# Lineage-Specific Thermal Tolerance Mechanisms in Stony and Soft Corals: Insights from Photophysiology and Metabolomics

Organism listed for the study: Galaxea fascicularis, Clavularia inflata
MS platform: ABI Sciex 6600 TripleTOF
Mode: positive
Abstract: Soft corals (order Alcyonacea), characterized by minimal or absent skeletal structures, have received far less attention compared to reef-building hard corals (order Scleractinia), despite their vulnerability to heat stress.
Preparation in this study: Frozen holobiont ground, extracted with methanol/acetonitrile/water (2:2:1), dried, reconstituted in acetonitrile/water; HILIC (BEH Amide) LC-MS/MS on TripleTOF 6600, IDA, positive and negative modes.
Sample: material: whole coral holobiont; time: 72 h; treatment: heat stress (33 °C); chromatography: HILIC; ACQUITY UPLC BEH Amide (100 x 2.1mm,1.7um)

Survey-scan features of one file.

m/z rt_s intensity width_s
100.112 197 9.7e6 8
266.212 197 1.9e6 4
171.113 197 1.1e6 3
360.127 197 9.6e5 5
83.061 197 9.1e6 51
126.078 197 6.0e6 52
410.290 197 3.7e6 5
597.272 197 1.1e6 3
112.051 198 7.4e6 5
454.294 198 2.7e6 3
144.081 198 2.3e6 3
429.267 198 1.5e6 4
200.093 198 1.4e6 48
441.405 198 1.4e6 3
185.082 198 1.2e6 68
178.109 198 1.1e6 49
608.344 198 8.9e5 5
400.306 199 2.9e6 5
560.341 199 1.1e6 3
427.390 199 1.1e7 3
594.364 199 8.7e6 7
600.411 199 4.2e6 4
256.166 199 2.1e6 3
454.330 199 2.0e6 3
673.528 199 1.9e6 4
548.504 199 1.3e6 4
609.310 199 8.7e5 7
349.285 200 2.3e6 5
554.369 200 9.3e5 4
155.082 200 8.1e5 5
178.134 201 1.2e7 4
141.102 201 7.6e6 6
659.513 201 5.1e6 4
534.489 201 3.7e6 4
415.158 201 2.2e6 5
201.088 201 1.9e6 29
641.502 201 1.3e6 3
150.103 201 1.2e6 35
516.478 201 9.7e5 4
413.374 201 4.5e6 3
74.097 201 2.9e6 24
166.087 201 2.5e6 3
440.314 201 1.1e6 3
98.060 201 8.7e5 37
508.291 202 1.9e6 3
115.123 202 1.3e6 13
677.373 202 1.0e6 4
401.290 202 9.9e5 3
402.322 203 2.2e6 8
413.272 203 1.4e6 3
399.358 203 1.1e7 3
386.290 203 8.5e6 3
388.306 203 5.8e6 3
258.145 203 4.3e6 5
240.035 203 1.5e6 9
256.013 203 1.4e6 9
447.333 204 6.0e6 3
174.149 204 4.1e6 5
240.018 204 1.1e6 3
130.050 204 1.0e6 11
224.040 204 1.0e6 3
796.512 204 8.2e5 6
398.290 205 3.6e6 4
592.349 205 3.2e6 4
968.659 205 2.9e6 4
496.237 205 1.4e6 11
385.343 205 1.1e6 3
198.975 205 9.8e5 4
397.241 205 9.2e5 5
436.215 206 2.5e6 11
382.343 206 2.4e6 3
954.644 206 1.1e6 3
200.973 206 9.2e5 5
384.275 207 5.7e6 4
940.628 207 2.9e6 3
382.259 207 1.7e6 4
459.261 207 9.5e5 5
256.166 207 1.0e7 3
434.340 207 5.5e6 3
468.822 207 2.8e6 5
452.350 207 1.0e6 3
103.050 207 9.8e5 44
239.139 207 9.0e5 3
445.317 207 8.7e5 3
482.348 208 2.2e6 9
232.039 208 1.1e6 3
745.329 209 1.9e6 5
160.108 209 1.5e6 3
218.150 209 1.4e6 3
305.318 209 9.3e5 3
400.342 209 9.0e5 3
455.189 209 6.9e6 3
250.080 209 3.5e6 5
228.098 209 1.2e6 5
420.324 209 1.2e6 3
133.032 209 1.1e6 3
758.569 209 8.8e5 5
679.283 209 8.3e5 5
192.105 210 9.2e6 3
800.604 210 5.4e6 3
796.622 210 1.4e6 3
266.054 210 1.0e6 5
739.474 211 3.4e6 4
242.150 211 1.6e6 4
460.824 211 1.2e6 5
750.462 211 9.9e5 3
152.071 211 4.8e6 4
216.079 211 1.1e6 4
843.419 211 9.5e5 4
406.308 211 9.3e5 3
403.284 211 9.3e5 3
463.328 211 9.1e5 4
372.275 212 1.4e6 6
101.107 212 1.0e6 21
674.427 212 8.5e5 3
84.045 213 1.1e6 48
746.482 213 9.5e5 3
164.082 213 9.1e5 86
177.066 213 3.2e6 44
220.013 213 2.5e6 5
261.039 213 1.7e6 5
238.023 213 1.2e6 5
102.055 213 1.1e6 10
356.977 213 1.1e6 3
289.196 213 8.5e5 3
666.456 214 3.6e6 3
452.808 214 3.2e6 6
444.811 214 3.1e6 5
723.356 214 3.1e6 3
235.990 214 2.3e6 5
377.268 214 1.4e6 3
334.995 214 1.2e6 3
677.446 214 1.1e6 3
610.359 214 1.0e6 15
446.348 214 9.0e5 4
428.301 215 1.9e6 5
730.466 215 1.2e6 4
97.040 215 8.8e5 86
701.373 215 8.5e5 5
116.107 215 7.7e6 4
159.092 215 1.9e6 4
456.259 215 1.7e6 3
734.497 215 1.2e6 5
437.803 215 8.2e5 6
471.416 216 2.3e6 3
360.275 216 1.8e6 3
172.108 216 9.2e5 5
198.080 217 6.8e6 8
101.060 217 3.4e6 3
100.076 217 2.9e6 7
600.411 217 1.5e6 3
677.372 217 1.2e6 7
170.048 217 8.5e5 3
349.237 217 5.6e6 3
690.370 217 2.6e6 3
382.343 217 2.5e6 5
257.190 217 1.8e6 3
353.269 217 1.4e6 5
128.082 217 9.1e5 11
351.253 218 1.2e7 3
695.325 218 9.6e6 3
457.400 218 7.3e6 3
692.385 218 5.1e6 3
175.071 218 5.0e6 9
594.364 218 3.8e6 3
259.206 218 3.6e6 3
231.048 218 2.8e6 3
713.314 218 2.7e6 3
467.385 218 2.1e6 3
241.195 218 1.7e6 3
214.053 218 1.3e6 3
711.298 218 1.2e6 3
333.242 218 8.4e5 4
566.382 219 9.7e6 3
706.466 219 3.4e6 4
183.076 219 1.0e6 15
372.127 219 8.8e5 9
718.466 219 8.1e5 5
258.145 219 7.4e6 5
425.374 219 7.4e6 3
525.375 219 3.5e6 3
465.364 219 3.1e6 5
199.071 219 2.3e6 6
407.363 219 1.7e6 3
673.341 219 1.5e6 3
135.015 219 1.4e6 4
541.353 219 1.1e6 3
206.139 219 8.6e5 5
441.369 220 4.5e6 3
552.366 220 3.1e6 3
118.086 220 1.4e6 7
180.102 221 1.3e6 5
176.128 221 1.1e7 4
225.123 221 1.9e6 4
411.358 221 1.7e6 3
464.358 222 9.7e6 3
209.084 222 3.3e6 4
538.351 222 3.1e6 3
275.061 222 2.8e6 5
85.029 222 2.5e6 5
